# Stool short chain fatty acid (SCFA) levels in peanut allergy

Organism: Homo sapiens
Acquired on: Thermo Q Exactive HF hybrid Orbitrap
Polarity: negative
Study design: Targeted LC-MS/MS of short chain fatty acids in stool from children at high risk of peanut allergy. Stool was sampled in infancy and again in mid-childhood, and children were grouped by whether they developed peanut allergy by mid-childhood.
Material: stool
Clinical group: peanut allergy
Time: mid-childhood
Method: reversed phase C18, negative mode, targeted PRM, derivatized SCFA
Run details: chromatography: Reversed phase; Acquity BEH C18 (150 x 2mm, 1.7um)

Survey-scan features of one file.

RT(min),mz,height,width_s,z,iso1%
6.60,160.9820,4.4e3,9,-,-
6.60,249.0305,5.6e3,12,-,-
6.60,325.9068,4.7e3,18,-,-
6.61,166.9261,6.8e3,23,-,-
6.61,227.0384,4.3e3,5,-,-
6.61,237.9076,3.9e3,11,-,-
6.62,451.1090,6.0e3,3,-,-
6.62,352.0767,4.0e3,2,-,-
6.62,238.0832,9.2e3,3,-,-
6.62,173.1177,3.9e3,4,-,-
6.63,337.1159,9.7e3,3,-,-
6.64,235.8633,6.9e3,3,-,-
6.64,180.8125,4.4e3,2,-,-
6.64,348.0817,1.4e4,3,-,-
6.64,436.8776,6.1e3,61,-,-
6.64,268.0943,4.6e3,2,-,-
6.65,164.0346,4.4e3,6,-,-
6.65,235.9905,9.1e3,7,-,-
6.65,174.9966,7.6e3,7,-,-
6.65,201.9057,6.8e3,24,-,-
6.65,365.8895,5.8e3,14,-,-
6.65,189.9206,5.4e3,29,-,-
6.65,299.9348,4.5e3,2,-,-
6.66,299.1152,2.4e4,2,1,24
6.66,211.0461,1.4e4,3,-,-
6.66,359.9463,4.5e3,2,-,-
6.66,252.0626,4.1e3,3,-,-
6.66,309.9636,1.8e4,3,-,-
6.66,377.9511,6.2e3,3,-,-
6.66,197.0814,4.3e3,22,-,-
6.66,354.8961,4.0e3,9,-,-
6.68,380.1079,1.2e4,3,-,-
6.68,252.0990,8.7e3,4,-,-
6.68,169.8329,8.4e3,55,-,-
6.68,157.8716,7.8e3,12,-,-
6.68,366.0922,4.6e3,4,-,-
6.68,242.8748,3.9e3,2,-,-
6.68,204.9366,4.1e3,11,-,-
6.69,402.1173,6.5e3,2,-,-
6.69,255.8819,4.0e3,13,-,-
6.70,422.2084,1.2e4,3,-,-
6.70,499.2168,1.1e4,2,-,-
6.70,385.2238,5.4e3,2,-,-
6.70,449.2273,1.2e4,2,-,-
6.70,180.9293,6.1e3,5,-,-
6.70,296.0890,4.3e3,3,-,-
6.71,424.2054,4.9e3,2,-,-
6.72,196.9465,1.7e4,6,-,-
6.72,473.1545,6.9e3,2,-,-
6.72,257.9087,6.5e3,26,-,-
6.73,401.9694,9.9e3,3,-,-
6.73,250.0835,9.2e3,3,-,-
6.73,383.0844,7.9e3,3,-,-
6.73,196.8943,3.9e3,16,-,-
6.74,220.0726,1.7e4,3,-,-
6.74,450.0748,1.0e4,3,-,-
6.74,481.0043,6.2e3,2,-,-
6.74,164.0458,4.6e3,5,-,-
6.74,405.9644,4.5e3,2,-,-
6.74,176.8835,4.4e3,14,-,-
6.74,413.0169,1.6e4,2,-,-
6.74,403.9669,9.8e3,2,-,-
6.74,372.0582,9.8e3,2,-,-
6.74,238.0469,7.3e3,3,-,-
6.74,235.8634,7.0e3,3,-,-
6.74,366.0711,6.1e3,2,-,-
6.74,386.0301,5.8e3,2,-,-
6.74,315.0971,4.3e3,2,-,-
6.74,208.9733,4.2e3,13,-,-
6.74,261.8512,1.3e4,66,-,-
6.74,235.9903,9.5e3,5,-,-
6.74,199.0971,8.4e3,55,-,-
6.74,174.9965,7.4e3,5,-,-
6.74,181.0157,5.9e3,12,-,-
6.74,267.8482,5.4e3,61,-,-
6.74,342.8252,4.2e3,13,-,-
6.75,377.1947,8.8e3,3,-,-
6.75,390.9019,4.3e3,20,-,-
6.75,280.8986,4.2e3,15,-,-
6.75,390.8924,3.8e3,5,-,-
6.76,491.1878,6.5e3,3,-,-
6.76,191.9313,5.2e3,16,-,-
6.76,227.0384,3.9e3,4,-,-
6.77,212.0198,5.1e3,31,-,-
6.77,277.0672,3.9e3,3,-,-
6.78,154.0137,1.9e4,4,-,-
6.78,167.8360,9.8e3,60,-,-
6.78,318.8751,4.4e3,15,-,-
6.78,198.9661,4.3e3,5,-,-
6.78,204.9366,4.2e3,7,-,-
6.78,292.1307,2.2e4,4,1,20
6.78,406.1236,1.1e4,3,-,-
6.78,196.9465,1.5e4,9,-,-
6.78,258.0386,1.0e4,4,-,-
6.78,235.8614,9.1e3,3,-,-
6.78,248.8912,5.3e3,12,-,-
6.78,268.0077,5.1e3,3,-,-
6.78,255.8222,4.0e3,2,-,-
6.78,284.9249,4.0e3,4,-,-
6.79,350.1165,9.5e3,6,-,-
6.79,318.1056,7.9e3,6,-,-
6.79,323.9096,5.4e3,27,-,-
6.79,377.8674,4.6e3,16,-,-
6.79,226.9001,4.2e3,9,-,-
6.79,324.9430,3.9e3,6,-,-
6.79,180.9295,6.1e3,10,-,-
6.79,241.9137,4.3e3,6,-,-
6.80,174.9966,7.1e3,2,-,-
6.80,249.0308,5.5e3,2,-,-
6.80,181.0156,5.2e3,2,-,-
6.80,387.0928,4.7e3,2,-,-
6.80,335.1002,4.0e3,1,-,-
6.80,235.9905,8.8e3,3,-,-
6.80,182.9210,6.3e3,16,-,-
6.80,377.8442,4.3e3,6,-,-
6.81,216.0129,4.8e3,2,-,-
6.82,215.0922,3.9e3,6,-,-
6.82,345.1247,7.6e3,5,-,-
6.82,360.1397,7.3e3,3,-,-
6.82,298.8876,4.5e3,29,-,-
6.83,350.0801,2.7e4,3,1,16
6.83,282.0926,1.3e4,3,-,-
6.83,487.1702,7.4e3,2,-,-
6.83,411.8941,6.2e3,62,-,-
6.83,231.0875,4.8e3,17,-,-
6.83,249.0308,4.8e3,4,-,-
6.83,314.8741,4.4e3,3,-,-
6.83,193.0502,4.0e3,13,-,-
6.83,236.0868,2.2e4,3,-,-
6.83,163.8966,5.7e3,37,-,-
6.83,357.1210,8.4e3,2,-,-
6.83,294.9856,4.6e3,2,-,-
6.83,259.1190,4.1e3,5,-,-
6.84,165.0298,1.5e4,4,-,-
6.84,261.8926,4.1e3,5,-,-
6.84,363.8763,4.0e3,2,-,-
6.85,393.1037,8.3e3,4,-,-
6.85,279.0238,6.9e3,3,-,-
6.85,392.1081,6.2e3,2,-,-
6.85,320.0502,2.7e4,3,1,14
6.85,233.0679,1.5e4,2,-,-
6.85,347.0612,1.3e4,3,-,-
6.85,279.0738,1.0e4,2,-,-
6.85,280.0942,6.9e3,3,-,-
6.85,236.9122,4.1e3,11,-,-
6.86,279.1101,2.6e4,3,1,15
6.86,171.1020,5.4e3,25,-,-
6.86,334.8809,5.0e3,11,-,-
6.86,430.9288,4.9e3,24,-,-
6.86,433.8370,4.0e3,4,-,-
6.86,154.8977,5.6e3,6,-,-
6.86,237.9075,4.5e3,5,-,-
6.86,316.8750,4.1e3,4,-,-
6.87,442.8944,1.1e4,55,-,-
6.87,450.1889,5.1e3,2,-,-
6.87,489.8717,4.9e3,2,-,-
6.87,462.8795,5.6e3,49,-,-
6.87,181.0157,5.6e3,4,-,-
6.88,182.8995,9.4e3,64,-,-
6.88,196.8848,7.8e3,1,-,-
6.88,150.9460,7.4e3,13,-,-
6.88,174.9965,7.1e3,4,-,-
6.88,300.0680,5.0e3,3,-,-
6.88,250.1450,1.1e4,10,-,-
6.89,296.8905,7.6e3,5,-,-
6.89,337.9693,2.1e4,2,-,-
6.89,249.0097,9.8e3,1,-,-
6.90,322.9048,1.3e4,2,-,-
6.90,301.1205,2.2e4,5,-,-
6.90,278.0323,1.5e4,3,-,-
6.90,181.9372,1.1e4,3,-,-
6.91,197.1089,1.5e4,5,-,-
6.91,394.8914,1.2e4,16,-,-
6.92,482.1279,2.7e4,4,-,-
6.92,480.1276,2.6e4,3,-,-
6.92,176.9597,2.2e4,6,-,-
6.92,289.1205,1.8e4,5,-,-
6.92,198.9223,1.7e4,72,-,-
6.92,314.9984,1.6e4,3,-,-
6.92,339.9661,1.2e4,3,-,-
6.92,322.0222,2.7e4,5,-,-
6.92,345.1830,2.4e4,5,-,-
6.92,488.1302,2.4e4,4,-,-
6.92,415.9857,1.9e4,5,-,-
6.92,243.9470,1.9e4,4,-,-
6.92,254.9265,1.6e4,4,-,-
6.92,157.8716,1.2e4,12,-,-
6.93,250.0717,2.6e4,4,-,-
6.93,458.1616,1.9e4,3,-,-
6.93,300.9322,1.8e4,7,-,-
6.93,305.0008,1.8e4,4,-,-
6.93,258.1035,1.7e4,4,-,-
6.93,252.0750,1.5e4,3,-,-
6.93,349.9953,1.2e4,3,-,-
6.93,331.1675,9.8e3,4,-,-
6.93,416.1331,2.5e4,2,-,-
6.93,211.0915,2.3e4,3,-,-
6.93,229.1079,2.0e4,13,-,-
6.93,323.0299,1.6e4,5,-,-
6.93,313.0293,1.3e4,4,-,-
6.94,240.9287,2.7e4,69,-,-
6.94,275.0939,2.2e4,4,-,-
6.94,169.0913,2.0e4,4,-,-
6.94,368.8900,1.2e4,67,-,-
6.94,230.7660,2.6e4,8,-,-
6.94,199.8991,1.4e4,68,-,-
6.94,182.9767,1.1e4,60,-,-
6.95,283.9135,2.0e4,18,-,-
6.95,305.9716,1.9e4,3,-,-
6.95,227.9816,1.9e4,8,-,-
6.95,196.9466,1.6e4,5,-,-
6.95,396.8917,1.5e4,6,-,-
6.95,244.9854,1.4e4,6,-,-
6.95,322.9046,1.2e4,4,-,-
6.95,174.9141,1.1e4,6,-,-
6.95,218.9822,1.0e4,3,-,-
6.95,159.9798,1.8e4,2,-,-
6.95,335.8967,1.5e4,3,-,-
6.95,227.9666,1.2e4,2,-,-
6.95,163.0393,7.3e3,3,-,-
6.96,298.1047,1.7e4,2,-,-
6.96,165.0662,1.6e4,2,-,-
6.96,288.9007,1.3e4,66,-,-
6.96,224.9211,1.2e4,2,-,-
6.96,305.9671,1.1e4,4,-,-
6.96,191.9294,7.1e3,3,-,-
6.96,314.9928,1.9e4,3,-,-
6.96,218.3208,1.5e4,1,-,-
6.96,196.9757,8.8e3,10,-,-
6.97,306.0405,1.9e4,3,-,-
6.97,308.9165,1.4e4,66,-,-
6.97,282.9498,1.2e4,8,-,-
6.97,468.8969,1.1e4,2,-,-
6.97,241.0540,2.7e4,23,-,-
6.97,224.9991,1.8e4,66,-,-
6.97,417.1535,1.7e4,2,-,-
6.97,400.9098,1.3e4,3,-,-
6.97,221.9026,1.1e4,9,-,-
6.97,327.9215,8.6e3,18,-,-
6.97,181.9466,7.8e3,25,-,-
6.97,182.9210,7.3e3,9,-,-
6.97,411.8939,6.0e3,10,-,-
6.98,306.0500,2.3e4,3,-,-
6.98,241.8921,1.9e4,65,-,-
6.98,199.9209,1.7e4,67,-,-
6.98,185.0426,1.0e4,2,-,-
6.98,287.9059,9.7e3,46,-,-
6.98,187.9413,9.0e3,65,-,-
6.98,160.8919,8.7e3,37,-,-
6.98,153.9324,8.6e3,60,-,-
6.98,247.0500,1.8e4,4,-,-
6.98,308.9589,1.2e4,3,-,-
6.98,307.9694,1.1e4,3,-,-
6.98,246.9653,1.1e4,17,-,-
6.98,488.8292,9.4e3,7,-,-
6.98,203.2175,9.1e3,2,-,-
6.98,198.5298,8.3e3,1,-,-
6.98,229.9372,7.9e3,21,-,-
6.98,339.9087,7.9e3,65,-,-
6.98,207.2782,7.8e3,2,-,-
6.98,369.8613,5.3e3,31,-,-
6.98,327.9742,1.7e4,66,-,-
6.98,223.9017,9.8e3,2,-,-
6.98,235.9894,9.7e3,4,-,-
6.98,334.8809,6.1e3,7,-,-
6.98,364.8783,5.0e3,10,-,-
6.98,295.8820,4.1e3,5,-,-
6.99,333.8987,1.4e4,67,-,-
6.99,157.8715,1.2e4,3,-,-
6.99,372.9022,1.1e4,65,-,-
6.99,309.8799,1.1e4,65,-,-
6.99,307.8563,8.9e3,28,-,-
6.99,187.9339,7.1e3,21,-,-
6.99,187.0138,6.7e3,8,-,-
6.99,169.0499,5.8e3,9,-,-
6.99,294.9152,5.7e3,64,-,-
6.99,191.9296,4.3e3,11,-,-
6.99,239.1229,1.4e4,31,-,-
6.99,188.9326,1.1e4,37,-,-
6.99,266.9103,7.5e3,8,-,-
6.99,188.1004,6.1e3,8,-,-
6.99,154.9320,4.9e3,63,-,-
6.99,227.0382,4.3e3,2,-,-
7.00,286.9084,1.4e4,66,-,-
7.00,437.8490,5.8e3,9,-,-
7.00,291.8748,5.5e3,8,-,-
7.00,294.9855,5.2e3,12,-,-
7.00,173.1177,4.8e3,24,-,-
7.00,327.8596,4.3e3,7,-,-
7.00,172.0973,9.8e3,66,-,-
7.01,377.8673,4.5e3,9,-,-
7.01,188.8871,6.5e3,34,-,-
7.01,343.1224,4.0e3,4,-,-
7.01,218.9701,3.9e3,11,-,-
7.02,240.9109,9.2e3,55,-,-
7.02,246.9365,7.1e3,64,-,-
7.02,285.0805,5.7e3,9,-,-
7.02,234.9342,5.1e3,16,-,-
7.02,271.1191,4.3e3,16,-,-
7.02,179.0344,4.0e3,3,-,-
7.02,341.9058,3.9e3,4,-,-
7.02,176.9224,8.1e3,55,-,-
7.02,156.9245,6.7e3,42,-,-
7.02,373.0723,6.4e3,2,-,-
7.02,290.8989,4.9e3,18,-,-
7.02,343.8939,4.5e3,32,-,-
7.03,265.8901,1.3e4,66,-,-
7.03,430.0871,4.8e3,2,-,-
7.03,213.0555,2.1e4,3,-,-
7.03,181.0155,5.7e3,3,-,-
7.03,156.9150,5.2e3,13,-,-
7.03,172.9365,4.6e3,19,-,-
7.03,433.8372,4.1e3,12,-,-
7.03,278.1148,4.0e3,2,-,-
7.04,174.9959,6.8e3,9,-,-
7.04,280.0942,6.3e3,3,-,-
7.04,324.9429,3.9e3,7,-,-
7.04,176.8835,5.7e3,3,-,-
7.04,219.9310,4.1e3,9,-,-
7.05,209.8335,4.3e3,2,-,-
7.05,201.1129,4.2e3,4,-,-
7.05,159.8860,3.9e3,6,-,-
7.06,186.1130,4.2e3,2,-,-
7.06,335.1001,6.9e3,4,-,-
7.06,444.8915,4.6e3,9,-,-
7.06,377.8443,3.9e3,7,-,-
7.07,282.9540,7.7e3,64,-,-
7.07,252.0627,4.7e3,3,-,-
7.07,194.9882,4.1e3,7,-,-
7.07,191.9309,4.1e3,10,-,-
7.07,216.9187,4.2e3,11,-,-
7.07,268.9073,4.1e3,12,-,-
7.08,294.0736,1.3e4,3,-,-
7.08,478.1252,6.6e3,3,-,-
7.08,489.8715,5.7e3,23,-,-
7.08,204.9365,3.9e3,4,-,-
7.08,393.8499,4.3e3,5,-,-
7.09,166.9261,6.7e3,38,-,-
7.09,207.0508,4.3e3,12,-,-
7.09,320.8865,4.2e3,11,-,-
7.09,390.9019,4.1e3,9,-,-
7.09,398.8870,5.8e3,64,-,-
7.09,248.8910,5.3e3,8,-,-
7.09,296.0890,5.2e3,5,-,-
7.09,208.9606,4.1e3,14,-,-
7.10,196.9465,1.4e4,5,-,-
7.10,157.8716,8.3e3,7,-,-
7.10,241.8825,1.8e4,65,-,-
7.10,179.0344,4.0e3,4,-,-
7.11,301.9185,1.4e4,65,-,-
7.11,355.0322,5.0e3,3,-,-
7.11,345.8645,4.5e3,7,-,-
7.11,304.9178,6.3e3,7,-,-
7.11,180.9292,5.9e3,9,-,-
7.11,291.8654,5.0e3,34,-,-
7.11,248.9095,4.1e3,24,-,-
7.12,287.0447,2.1e4,3,-,-
7.12,241.0389,1.3e4,2,-,-
7.12,223.0282,8.2e3,3,-,-
7.12,156.8941,6.4e3,60,-,-
7.12,157.0862,4.9e3,37,-,-
7.12,286.9701,4.6e3,18,-,-
7.12,241.9137,4.4e3,17,-,-
7.12,249.0301,5.2e3,9,-,-
7.13,235.9904,9.0e3,9,-,-
7.13,174.9966,7.1e3,10,-,-
7.13,258.0386,4.5e3,21,-,-
7.13,209.9351,1.1e4,65,-,-
7.13,159.8686,4.1e3,9,-,-
7.13,247.9238,1.6e4,65,-,-
7.13,309.8704,7.6e3,50,-,-
7.13,325.9068,4.4e3,7,-,-
7.14,240.9029,4.2e3,5,-,-
7.14,387.8758,5.0e3,44,-,-
7.14,239.1288,4.4e3,54,-,-
7.15,267.9090,1.1e4,65,-,-
7.15,248.8916,4.6e3,1,-,-
7.15,157.8716,7.6e3,3,-,-
7.16,330.8995,1.2e4,65,-,-
7.16,438.8743,4.4e3,5,-,-
7.16,298.9431,4.1e3,7,-,-
7.17,236.1040,8.4e3,39,-,-
7.17,249.0305,5.1e3,6,-,-
7.17,222.9061,4.7e3,15,-,-
7.18,300.9195,4.2e3,4,-,-
7.18,393.8500,4.1e3,9,-,-
7.18,166.9426,4.3e3,23,-,-
7.19,433.8716,1.1e4,65,-,-
7.19,171.0193,4.0e3,1,-,-
7.19,292.9092,7.3e3,65,-,-
7.20,234.1581,5.4e3,63,-,-
7.21,352.0767,1.1e4,2,-,-
7.21,399.0483,6.5e3,3,-,-
7.21,158.8923,4.8e3,37,-,-
7.21,231.0875,4.0e3,4,-,-
7.22,387.0953,2.7e4,3,1,21
7.22,477.0646,1.0e4,3,-,-
7.22,224.9130,4.7e3,13,-,-
7.22,396.1190,4.0e3,2,-,-
7.22,404.0854,1.0e4,3,-,-
